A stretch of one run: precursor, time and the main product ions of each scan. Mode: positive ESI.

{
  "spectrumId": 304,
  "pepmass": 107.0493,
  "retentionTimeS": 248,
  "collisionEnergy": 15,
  "ions": [[104.0607, 87], [107.0489, 100]]
}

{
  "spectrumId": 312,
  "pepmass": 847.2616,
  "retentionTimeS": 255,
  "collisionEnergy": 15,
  "ions": [[435.1253, 100], [436.1283, 19], [437.1302, 3]]
}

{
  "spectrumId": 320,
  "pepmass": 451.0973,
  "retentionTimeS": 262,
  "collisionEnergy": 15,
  "ions": [[157.0321, 22], [174.0121, 13], [191.1098, 15], [213.0570, 14], [229.0528, 28], [231.0689, 20], [257.0471, 21], [275.0597, 100], [276.0598, 21], [317.0701, 43]]
}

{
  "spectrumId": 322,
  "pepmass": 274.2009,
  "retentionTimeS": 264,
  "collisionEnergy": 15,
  "ions": [[121.0316, 48], [132.9017, 46], [137.1321, 34], [144.1012, 91], [149.9075, 41], [181.0312, 34], [195.9123, 29], [215.1239, 66], [216.2036, 29], [274.1996, 100]]
}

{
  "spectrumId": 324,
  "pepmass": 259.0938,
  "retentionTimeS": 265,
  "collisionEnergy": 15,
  "ions": [[117.0711, 73], [119.0866, 82], [123.9056, 100], [148.9876, 78], [159.1176, 96], [171.0334, 68], [184.9592, 62], [188.0425, 58], [188.0967, 58], [229.0320, 73]]
}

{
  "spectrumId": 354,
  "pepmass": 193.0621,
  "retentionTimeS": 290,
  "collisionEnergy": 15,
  "ions": [[107.0494, 87], [113.9641, 58], [114.9352, 100], [115.0520, 50], [118.0719, 68], [118.0763, 41], [135.1153, 40], [136.9278, 65], [139.0403, 75], [169.0850, 62]]
}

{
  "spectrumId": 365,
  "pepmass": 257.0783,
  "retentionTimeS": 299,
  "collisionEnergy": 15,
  "ions": [[103.0558, 39], [113.9061, 40], [117.0697, 100], [119.0861, 40], [144.0800, 55], [157.8991, 51], [158.0746, 64], [171.9317, 37], [175.0031, 44], [195.0727, 63]]
}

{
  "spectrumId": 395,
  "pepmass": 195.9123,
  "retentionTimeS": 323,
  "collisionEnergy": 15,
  "ions": [[103.0565, 85], [113.9616, 87], [118.9191, 77], [128.9629, 100], [135.8419, 73], [136.9315, 100], [154.0665, 85], [165.0720, 69], [188.0664, 77], [193.0927, 100]]
}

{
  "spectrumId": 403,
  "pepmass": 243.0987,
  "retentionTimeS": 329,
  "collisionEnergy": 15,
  "ions": [[117.0726, 40], [127.9844, 39], [142.0773, 38], [147.1002, 56], [152.9016, 100], [158.9384, 39], [179.8567, 45], [205.1668, 31], [229.0592, 42], [229.1214, 44]]
}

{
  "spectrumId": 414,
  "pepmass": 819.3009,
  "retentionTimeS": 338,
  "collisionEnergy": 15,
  "ions": [[245.1138, 4], [403.1307, 4], [403.1398, 5], [404.1393, 4], [421.1454, 100], [422.1490, 19], [423.1451, 3]]
}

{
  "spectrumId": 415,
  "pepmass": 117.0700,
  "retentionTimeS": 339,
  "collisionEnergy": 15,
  "ions": [[115.0538, 100], [117.0704, 42]]
}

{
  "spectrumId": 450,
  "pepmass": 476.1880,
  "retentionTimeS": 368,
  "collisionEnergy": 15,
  "ions": [[115.0545, 21], [143.0495, 16], [171.0421, 22], [173.0615, 9], [201.0551, 100], [202.0589, 15], [301.1341, 13], [301.1432, 13], [302.1384, 20], [302.2306, 13]]
}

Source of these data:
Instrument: Waters SYNAPT G2-S
